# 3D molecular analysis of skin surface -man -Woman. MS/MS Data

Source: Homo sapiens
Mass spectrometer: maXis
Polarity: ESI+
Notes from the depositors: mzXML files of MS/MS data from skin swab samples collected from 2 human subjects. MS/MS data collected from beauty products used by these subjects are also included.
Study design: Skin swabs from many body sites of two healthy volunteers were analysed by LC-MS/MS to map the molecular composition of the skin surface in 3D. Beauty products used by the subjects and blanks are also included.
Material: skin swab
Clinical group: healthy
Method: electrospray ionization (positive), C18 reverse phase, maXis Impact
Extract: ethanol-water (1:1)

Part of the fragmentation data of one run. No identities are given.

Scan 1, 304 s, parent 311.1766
88.098:83, 95.087:80, 105.073:65, 109.066:78, 115.058:80, 116.955:78, 121.098:72, 139.076:75, 170.126:73, 171.104:73, 180.212:70, 181.923:100, 193.160:70, 197.167:72, 207.101:67, 225.040:62, 227.060:70, 247.079:75, 249.083:63, 251.150:75, 253.930:70, 257.153:58, 258.189:70, 271.248:67, 275.209:78, 309.137:58, 309.176:62, 309.210:68

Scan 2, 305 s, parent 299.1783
109.050:16, 113.104:18, 168.048:13, 171.086:7, 231.054:12, 233.067:12, 239.243:5, 240.237:27, 247.057:3, 257.247:21, 266.249:17, 274.015:21, 281.221:17, 281.338:19, 297.237:12, 299.181:100

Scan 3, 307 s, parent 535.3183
123.075:19, 125.097:22, 165.051:19, 169.105:22, 201.053:20, 207.141:20, 219.099:20, 233.070:21, 250.110:21, 251.172:19, 261.117:20, 277.144:24, 302.198:21, 327.185:20, 349.197:29, 359.166:19, 363.223:19, 411.277:23, 415.251:24, 428.038:22, 462.273:19, 478.290:19, 485.771:20, 518.328:24, 533.264:20, 533.298:42, 533.340:22, 535.326:100

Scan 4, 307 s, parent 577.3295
121.104:41, 157.104:37, 211.148:43, 219.176:43, 222.121:50, 247.135:36, 267.148:35, 281.190:36, 282.129:37, 290.162:35, 347.173:38, 353.203:36, 363.227:35, 365.148:48, 369.260:44, 377.978:43, 390.163:35, 408.726:48, 437.264:51, 471.308:41, 493.231:37, 519.265:38, 531.220:35, 545.360:39, 562.329:36, 574.297:46, 575.317:100, 577.329:72

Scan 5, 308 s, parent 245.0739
116.057:24, 117.121:27, 135.054:100, 147.014:31, 159.971:33, 168.028:22, 192.085:21, 197.111:9, 227.015:27, 229.200:24, 231.157:37, 234.102:37

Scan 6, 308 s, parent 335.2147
95.046:15, 132.089:12, 166.167:16, 173.060:13, 175.999:15, 204.904:15, 209.111:12, 215.164:15, 217.074:13, 221.119:19, 225.124:14, 247.117:12, 265.162:19, 271.199:11, 274.941:12, 278.142:12, 280.230:12, 304.212:12, 307.714:14, 316.284:24, 316.314:20, 317.103:13, 317.206:13, 317.298:15, 329.052:14, 333.173:18, 333.199:12, 335.218:100

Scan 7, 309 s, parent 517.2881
159.117:52, 195.073:58, 199.072:65, 212.022:64, 226.098:56, 241.935:43, 254.105:53, 263.234:49, 302.084:48, 325.121:55, 335.196:53, 375.212:52, 381.309:61, 383.185:43, 409.213:60, 415.247:68, 427.265:40, 435.154:48, 481.294:47, 483.240:53, 487.281:39, 494.845:39, 498.505:70, 499.323:43, 501.295:64, 503.329:42, 515.270:71, 515.306:100

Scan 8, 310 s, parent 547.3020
107.082:54, 126.056:58, 189.112:57, 198.990:53, 210.044:67, 213.110:48, 214.924:49, 227.132:66, 241.084:47, 243.115:63, 248.796:49, 249.141:49, 295.876:55, 337.104:63, 359.213:61, 387.207:49, 388.827:54, 415.232:60, 449.246:52, 493.310:48, 499.176:49, 501.290:53, 509.343:48, 511.296:61, 529.306:100, 534.267:49, 544.340:92, 545.347:61

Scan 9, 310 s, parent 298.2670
107.070:31, 109.098:28, 121.100:30, 128.042:36, 143.111:36, 155.110:44, 165.112:33, 171.867:27, 188.150:35, 197.010:27, 197.885:28, 201.121:24, 212.039:27, 216.125:30, 216.922:27, 218.199:37, 231.214:26, 235.245:27, 240.229:30, 250.261:39, 263.239:36, 268.142:37, 279.149:34, 279.192:53, 279.232:31, 280.262:100, 280.309:27, 281.260:45

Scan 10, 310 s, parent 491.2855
87.090:44, 123.040:56, 182.883:46, 183.141:38, 215.041:38, 219.099:39, 227.180:51, 248.056:42, 283.106:49, 293.082:50, 319.190:44, 331.228:48, 343.817:38, 401.188:65, 401.248:37, 419.332:39, 421.209:40, 421.307:40, 433.205:44, 448.023:46, 449.271:48, 455.180:38, 459.274:44, 463.129:38, 471.295:45, 473.297:44, 489.244:68, 489.285:100

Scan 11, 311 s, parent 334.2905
105.038:27, 120.073:23, 121.105:21, 124.086:24, 150.104:19, 183.079:18, 199.108:18, 211.142:28, 220.217:23, 232.144:19, 245.221:29, 268.266:16, 272.117:24, 275.099:21, 279.228:21, 287.159:15, 293.170:26, 293.252:15, 298.277:17, 312.139:14, 316.283:66, 317.184:26, 319.205:20, 323.866:18, 326.158:18, 331.297:18, 332.282:57, 334.288:100

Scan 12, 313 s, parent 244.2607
127.111:9, 145.082:10, 155.040:13, 171.080:8, 174.048:13, 181.161:13, 207.135:3, 209.039:5, 214.093:11, 224.088:10, 230.129:10, 242.138:10, 244.261:100

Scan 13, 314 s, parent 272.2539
111.077:13, 168.097:9, 181.872:7, 189.159:8, 204.955:6, 224.234:16, 225.052:9, 236.238:11, 245.779:9, 253.030:8, 254.203:10, 254.248:57, 254.279:3, 255.251:22, 256.267:10, 265.204:8, 270.134:8, 272.255:100

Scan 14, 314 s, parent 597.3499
135.118:26, 139.075:21, 185.056:19, 203.082:20, 225.076:18, 227.123:17, 229.143:16, 236.103:18, 269.183:21, 287.912:20, 335.261:16, 353.207:19, 361.245:21, 369.191:17, 373.275:19, 381.056:17, 424.959:24, 449.735:18, 488.723:19, 497.305:17, 508.796:19, 527.351:18, 547.672:16, 571.104:17, 579.386:17, 581.316:18, 595.360:26, 597.351:100

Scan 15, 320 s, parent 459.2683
101.015:63, 125.102:50, 152.113:50, 157.801:57, 197.130:46, 198.125:52, 205.092:59, 210.145:46, 227.060:56, 228.270:67, 230.220:44, 255.172:44, 338.652:46, 341.114:59, 350.977:55, 355.196:60, 367.686:45, 369.245:52, 385.221:52, 403.208:72, 405.221:57, 411.270:52, 413.302:74, 416.264:100, 439.262:73, 453.220:63, 457.250:48, 457.284:62

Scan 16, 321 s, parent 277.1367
95.091:10, 102.043:10, 103.104:6, 117.084:10, 119.089:10, 133.051:8, 149.101:6, 149.126:3, 160.054:10, 209.088:8, 212.982:10, 221.161:3, 229.161:5, 254.950:8, 257.052:6, 260.172:7, 261.229:10, 271.251:11, 275.143:10, 277.140:100

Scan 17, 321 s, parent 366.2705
110.071:58, 136.113:55, 153.091:37, 159.112:52, 176.174:51, 184.791:42, 189.121:52, 223.847:100, 224.104:53, 227.066:39, 233.195:55, 239.083:67, 251.201:37, 267.065:43, 275.192:39, 276.187:41, 277.200:35, 288.159:52, 313.664:67, 325.168:43, 342.203:57, 347.245:63, 348.268:43, 355.658:52, 364.183:55, 364.244:41, 364.681:63, 366.270:73

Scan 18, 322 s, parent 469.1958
101.061:95, 120.875:66, 130.081:69, 143.919:64, 187.008:54, 208.059:54, 209.073:90, 219.105:87, 219.150:75, 227.126:100, 234.830:93, 245.128:64, 252.170:62, 261.110:59, 331.200:57, 336.075:54, 349.168:52, 352.220:64, 371.221:66, 373.214:79, 389.232:59, 417.106:56, 436.305:61, 437.241:79, 451.290:66, 454.285:52, 466.245:56, 467.250:64

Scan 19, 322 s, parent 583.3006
135.049:89, 159.104:53, 160.087:56, 163.113:53, 166.997:52, 179.110:63, 221.072:68, 227.024:55, 227.119:100, 228.132:66, 255.882:56, 259.123:62, 292.156:70, 337.108:56, 363.223:66, 377.201:56, 411.233:56, 415.235:55, 422.285:51, 439.229:67, 477.303:53, 500.347:51, 533.305:51, 551.269:62, 563.321:56, 564.290:51, 580.349:49, 581.304:74

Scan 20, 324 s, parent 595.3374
107.088:48, 169.095:49, 185.129:48, 209.079:43, 209.120:40, 225.103:37, 227.133:39, 313.146:52, 316.016:57, 319.187:38, 323.154:46, 337.116:38, 337.199:42, 341.173:56, 361.204:40, 365.187:41, 379.215:54, 436.160:67, 436.218:39, 487.251:39, 547.365:46, 557.347:44, 591.469:47, 592.278:46, 592.317:38, 592.854:48, 593.325:100, 593.389:42

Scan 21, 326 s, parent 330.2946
87.971:32, 94.040:42, 95.087:31, 97.032:35, 120.075:34, 122.092:28, 125.093:60, 139.912:42, 153.025:32, 169.082:41, 179.107:37, 212.205:39, 215.070:27, 228.749:35, 229.197:31, 233.089:31, 252.186:30, 262.266:37, 264.270:57, 265.265:45, 275.202:35, 276.270:28, 292.269:45, 294.277:100, 295.282:100, 296.270:34, 312.286:34, 314.296:32

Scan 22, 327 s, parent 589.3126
131.087:25, 139.076:29, 153.094:26, 157.083:30, 171.105:24, 212.126:26, 213.111:84, 227.125:78, 245.148:28, 276.144:25, 323.261:25, 363.201:31, 379.206:32, 383.208:33, 383.263:28, 384.201:27, 397.225:91, 401.212:100, 402.222:31, 411.302:26, 415.232:87, 416.239:25, 436.085:32, 535.305:41, 553.306:92, 554.309:64, 555.268:25, 571.314:77

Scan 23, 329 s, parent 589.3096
109.103:29, 123.078:29, 125.098:25, 177.052:25, 213.120:31, 219.103:33, 225.145:24, 227.124:25, 245.134:27, 259.162:26, 267.156:27, 287.082:31, 305.161:28, 306.173:24, 327.220:36, 379.217:29, 383.216:47, 386.238:29, 401.212:100, 402.210:28, 411.253:26, 415.241:26, 498.417:28, 535.287:31, 535.321:31, 553.297:69, 570.311:28, 571.314:41

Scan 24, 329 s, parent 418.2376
107.062:26, 122.062:26, 131.050:37, 135.114:33, 155.108:42, 174.122:38, 181.940:28, 183.099:32, 188.090:42, 188.984:41, 230.885:28, 249.148:27, 254.210:43, 313.185:28, 325.139:30, 338.151:39, 357.171:36, 359.070:28, 381.158:33, 382.262:39, 383.243:27, 388.102:46, 398.189:31, 401.218:63, 402.226:59, 415.206:28, 416.219:75, 418.242:100

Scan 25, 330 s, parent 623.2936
107.095:74, 127.107:66, 155.065:63, 209.086:79, 221.155:66, 231.169:59, 259.082:63, 303.165:66, 307.156:62, 337.108:65, 341.217:63, 369.218:68, 377.255:60, 384.284:69, 395.231:74, 411.318:76, 437.200:75, 477.181:57, 505.359:60, 535.634:66, 562.358:81, 565.321:69, 571.385:57, 605.326:82, 609.308:60, 613.299:65, 621.316:65, 621.368:100

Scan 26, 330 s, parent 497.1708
123.086:10, 125.093:9, 143.109:9, 165.056:11, 179.100:12, 207.072:11, 211.093:11, 225.142:13, 226.952:12, 245.153:9, 261.104:8, 268.250:12, 272.166:12, 298.171:8, 304.091:8, 311.223:10, 319.084:10, 329.138:9, 360.176:8, 371.164:9, 405.293:9, 436.243:11, 456.026:9, 457.680:10, 477.350:11, 494.244:12, 495.249:13, 497.177:100

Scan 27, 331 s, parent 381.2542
111.082:10, 125.053:10, 129.048:14, 133.100:12, 173.217:5, 180.118:9, 188.924:9, 197.007:11, 227.132:11, 233.116:11, 253.116:16, 267.058:10, 268.896:8, 281.124:15, 289.096:10, 289.190:8, 319.070:10, 321.856:5, 358.976:15, 366.257:5, 379.199:17, 379.247:8, 379.291:7, 381.259:100

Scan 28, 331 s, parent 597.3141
145.101:20, 153.089:15, 211.093:13, 223.080:15, 227.069:16, 233.107:14, 263.131:16, 268.159:16, 268.263:16, 269.170:13, 269.262:15, 286.281:22, 297.141:18, 333.210:15, 351.134:14, 354.244:14, 356.168:13, 363.208:16, 377.255:14, 379.209:15, 397.240:14, 398.185:14, 409.222:13, 413.225:23, 520.804:17, 553.281:16, 594.362:15, 595.349:100

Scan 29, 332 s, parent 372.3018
109.102:48, 125.097:40, 156.034:31, 156.977:48, 185.075:53, 213.038:33, 219.845:29, 240.068:47, 253.151:25, 253.212:100, 254.242:41, 255.258:53, 259.114:52, 265.072:29, 275.130:31, 303.147:23, 317.242:36, 325.200:55, 332.023:37, 340.266:39, 353.129:42, 353.235:37, 353.267:35, 355.260:46, 361.299:31, 369.012:26, 370.198:35, 370.271:40

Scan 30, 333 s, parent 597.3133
109.098:32, 141.052:36, 171.028:35, 210.157:33, 211.090:36, 235.123:35, 276.157:34, 295.130:35, 309.203:41, 337.108:37, 338.117:31, 339.136:30, 349.205:33, 357.270:30, 361.159:36, 365.141:35, 384.073:36, 395.216:44, 427.232:37, 437.158:31, 443.183:41, 470.142:35, 515.313:34, 578.792:35, 583.120:37, 593.313:36, 595.340:100, 595.398:38
